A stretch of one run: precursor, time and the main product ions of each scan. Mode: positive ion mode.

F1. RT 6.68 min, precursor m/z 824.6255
184.0729 18
766.5736 100

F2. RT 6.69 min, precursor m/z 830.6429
184.0731 12
647.4975 3
771.4891 5
772.5832 100
830.6353 16

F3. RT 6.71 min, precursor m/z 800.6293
184.0733 21
742.5740 100
772.5837 6
773.5877 6

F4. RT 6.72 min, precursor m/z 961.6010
184.0733 9
766.5748 15
767.5759 100
769.5882 3
961.6046 28

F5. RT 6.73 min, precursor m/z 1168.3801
184.0734 28
734.5677 43
758.5693 50
760.5856 100
761.5876 32
768.5904 97
769.5925 48
772.5887 29
784.5862 95
810.6030 38

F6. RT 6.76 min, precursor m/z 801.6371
184.0736 51
185.0773 10
186.0752 5
219.1739 10
742.4758 6
742.5901 7
743.5748 100
760.5914 8
761.5891 6
784.5863 6

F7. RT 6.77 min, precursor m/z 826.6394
184.0732 14
768.5872 100
826.6373 22

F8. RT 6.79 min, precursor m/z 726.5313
361.2733 8
362.2758 15
363.2801 10
364.2609 6
365.2639 7
366.2678 4
485.2856 1
585.5168 32
708.5228 1
726.5352 100

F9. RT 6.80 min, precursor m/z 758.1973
124.9998 2
184.0738 100
185.0767 6

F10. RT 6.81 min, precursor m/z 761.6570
86.0983 4
125.0007 9
184.0733 100
184.8501 2
184.9623 6
185.0762 37
496.3404 3
497.3441 4
578.5229 2
759.1437 20

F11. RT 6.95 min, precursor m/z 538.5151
147.0647 14
264.2672 78
281.0518 68
282.0505 31
283.0497 93
328.9642 17
417.0363 38
505.1078 75
520.5104 100
521.1360 49

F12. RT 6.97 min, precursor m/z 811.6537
86.0980 3
125.0000 6
184.0728 100
185.0758 40
524.3723 2
525.3738 3
808.9970 16

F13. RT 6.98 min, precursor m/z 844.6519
184.0733 11
786.6005 100
844.6493 16

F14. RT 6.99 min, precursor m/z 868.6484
184.0728 11
810.5986 100
868.6510 17

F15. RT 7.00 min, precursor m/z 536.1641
147.0653 12
221.0838 6
281.0510 95
299.0615 10
326.9648 15
341.0174 11
415.0355 28
503.1070 38
519.1380 29
536.1646 100

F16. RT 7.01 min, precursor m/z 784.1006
184.0731 100
185.0758 5
760.5802 3
761.5880 3
762.5935 4
763.5935 3
782.5610 2

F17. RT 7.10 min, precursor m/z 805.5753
184.0737 9
502.3279 6
506.3617 6
603.5312 4
663.4418 4
747.5977 5
782.5722 2
786.5978 17
787.6035 5
805.5729 100

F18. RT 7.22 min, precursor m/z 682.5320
133.0991 2
269.2213 3
293.2248 7
311.2357 8
337.2733 57
361.2709 8
385.2715 9
647.4987 42
665.5148 32
682.5402 100

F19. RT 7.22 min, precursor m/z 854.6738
184.0728 10
796.6174 100

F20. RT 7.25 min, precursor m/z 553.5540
252.2687 5
253.2707 5
264.2690 58
265.2726 61
282.2790 8
283.2821 9
505.5150 5
517.5173 17
535.5276 100

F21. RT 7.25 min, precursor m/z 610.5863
59.0630 21
264.2670 2
283.2669 1
312.2594 2
338.2815 1
339.2854 1
534.5249 4
552.5327 2
575.4967 11
610.5867 100

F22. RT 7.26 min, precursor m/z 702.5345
279.2659 2
311.2552 4
313.2729 10
339.2888 42
364.2610 19
390.2769 4
462.2999 3
561.5252 17
684.5466 2
702.5446 100

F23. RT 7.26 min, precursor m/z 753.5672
361.2694 6
362.2784 5
364.2644 4
365.2650 4
389.3057 12
390.3057 14
392.2918 4
393.2962 5
612.5503 9
753.5611 100

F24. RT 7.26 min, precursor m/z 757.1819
184.0737 100
697.4828 4

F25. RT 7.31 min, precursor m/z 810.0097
184.0732 100
185.0775 2
626.5176 5
750.5380 13
762.5936 5
763.5995 5
784.5750 4
785.6400 5
788.6113 3
807.6312 7

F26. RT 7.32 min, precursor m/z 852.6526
184.0735 11
794.6046 100
852.6533 23

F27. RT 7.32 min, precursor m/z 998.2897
281.0508 4
355.0694 19
371.1005 22
429.0855 16
445.1195 12
503.1058 7
762.5983 32
804.5998 3
963.2528 14
998.2836 100

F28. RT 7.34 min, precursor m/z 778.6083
361.2736 7
387.2888 30
389.3040 15
390.2786 6
392.2919 11
418.3063 5
579.5332 7
637.5542 100
720.5725 5

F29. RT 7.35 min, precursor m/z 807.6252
184.0734 6
185.0762 1
579.5344 1
624.5669 12
720.5504 1
748.5590 21
749.6165 1
762.5993 1
807.6290 100

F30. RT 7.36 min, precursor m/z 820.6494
184.0738 34
762.5996 100

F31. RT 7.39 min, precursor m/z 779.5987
361.2746 13
362.2782 15
387.2896 87
388.2902 100
392.2916 36
393.2957 33
418.3089 11
419.3106 10
511.2981 9
638.5552 97

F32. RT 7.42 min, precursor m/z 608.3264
261.2202 7
280.1165 5
281.1196 6
311.2580 5
313.2730 28
335.2578 11
337.2719 7
573.4869 100
591.4974 19
608.3256 99

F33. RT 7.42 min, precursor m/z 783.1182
184.0730 100
185.0734 7
337.2755 5
602.5801 4
642.5810 4
723.5397 7
759.6354 4
760.5889 12
762.5988 15
764.6259 6

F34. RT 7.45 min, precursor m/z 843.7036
184.0735 17
785.6518 100
843.7004 17

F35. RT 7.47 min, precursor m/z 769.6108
184.0738 23
185.0772 4
262.2510 6
580.5370 4
610.5911 41
628.5390 21
628.6000 100
708.5707 7
726.5121 7
751.6061 17

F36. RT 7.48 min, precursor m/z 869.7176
184.0741 15
811.5928 6
811.6661 100
869.7187 16

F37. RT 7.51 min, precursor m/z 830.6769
184.0733 13
772.6190 100
830.6671 32

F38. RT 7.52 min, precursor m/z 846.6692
184.0737 11
788.6147 100
846.6608 23

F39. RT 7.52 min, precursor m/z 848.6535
184.0738 15
789.6176 2
790.6219 18
848.6517 100

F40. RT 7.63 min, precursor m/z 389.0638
116.9682 24
134.9785 4
195.0363 100
371.0562 18
389.0671 7

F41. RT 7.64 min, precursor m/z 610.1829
221.0847 16
266.9995 13
281.0520 16
313.2747 29
337.2749 24
339.2902 7
355.0710 86
400.9863 10
575.5046 57
610.1835 100

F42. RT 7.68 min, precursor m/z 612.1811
221.0841 4
313.2732 6
314.2772 7
338.2805 6
355.0712 13
356.0694 8
357.0693 27
576.5099 11
577.5104 36
612.1830 100

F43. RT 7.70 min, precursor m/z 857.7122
116.9690 5
184.0734 16
195.0366 100
799.6668 78
857.7091 8

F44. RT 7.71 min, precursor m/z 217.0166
55.0575 4
83.0497 5
101.0593 5
111.0457 9
127.0744 3
155.0727 13
157.9698 3
173.0848 15
175.9873 6
217.0193 100

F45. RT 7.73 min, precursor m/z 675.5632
59.0651 25
184.0763 36
339.2824 7
339.2980 7
675.5591 100

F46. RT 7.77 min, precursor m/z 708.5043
439.1937 1
495.2648 14
551.3259 20
567.5632 3
607.3911 40
651.1962 2
663.4540 56
667.2361 21
667.2754 1
708.5074 100

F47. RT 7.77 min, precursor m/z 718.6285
100.1124 57
184.0736 100
195.0346 9
319.1957 29
320.2093 9
369.3392 9
577.5273 32
658.4825 62
701.5519 13
716.3046 13

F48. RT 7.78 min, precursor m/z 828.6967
184.0736 97
630.6110 24
648.6242 59
666.6359 100
769.5670 15
770.6069 77
809.6526 10
810.6843 58
811.6381 9
821.6527 13

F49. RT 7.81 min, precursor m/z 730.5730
294.3143 2
307.3024 3
338.2310 1
339.2874 59
392.2899 25
462.2913 5
589.5510 14
712.5737 3
730.5717 100

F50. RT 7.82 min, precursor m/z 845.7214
184.0735 19
787.6661 100
845.7202 14

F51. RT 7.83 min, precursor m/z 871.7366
184.0737 16
813.6818 100
871.7357 13

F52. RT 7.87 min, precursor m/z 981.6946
184.0729 12
787.6661 100
981.6923 20

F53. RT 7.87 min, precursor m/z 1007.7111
184.0736 11
813.6829 100
1007.7094 22

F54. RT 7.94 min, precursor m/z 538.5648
59.0630 33
195.0356 3
283.2598 4
503.4837 2
503.5150 2
520.4536 2
521.3716 2
521.4899 2
521.5206 2
538.5630 100

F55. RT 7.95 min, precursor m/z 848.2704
184.0730 63
341.0183 9
355.0700 30
371.1010 38
429.0877 16
445.1194 19
789.5693 8
789.6761 18
790.6305 100
848.2691 98

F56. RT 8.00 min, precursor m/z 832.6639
184.0724 4
361.2768 2
472.3573 3
612.6047 2
630.6116 2
649.5177 1
773.4979 3
774.6333 19
803.1263 1
832.6564 100

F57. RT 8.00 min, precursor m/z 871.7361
184.0732 16
813.6816 100
871.7324 13

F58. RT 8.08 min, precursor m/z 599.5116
59.0628 21
195.0372 3
231.0965 3
311.2496 1
313.2672 2
314.2783 3
326.2758 4
405.2584 1
564.5099 18
599.5102 100

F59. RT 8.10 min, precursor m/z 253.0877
59.0638 41
88.9379 2
116.9687 61
134.9798 6
152.9910 3
195.0370 100
253.0883 10

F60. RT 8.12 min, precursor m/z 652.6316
339.2881 11
355.2849 36
379.2840 26
407.3109 9
435.3441 12
519.4435 13
575.5025 13
603.5328 12
617.5463 25
652.6307 100

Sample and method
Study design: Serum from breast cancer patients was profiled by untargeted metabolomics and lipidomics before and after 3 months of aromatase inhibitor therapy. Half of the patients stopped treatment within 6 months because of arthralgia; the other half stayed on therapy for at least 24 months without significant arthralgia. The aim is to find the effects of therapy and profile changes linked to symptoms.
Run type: pooled QC
Method: positive mode
Dataset: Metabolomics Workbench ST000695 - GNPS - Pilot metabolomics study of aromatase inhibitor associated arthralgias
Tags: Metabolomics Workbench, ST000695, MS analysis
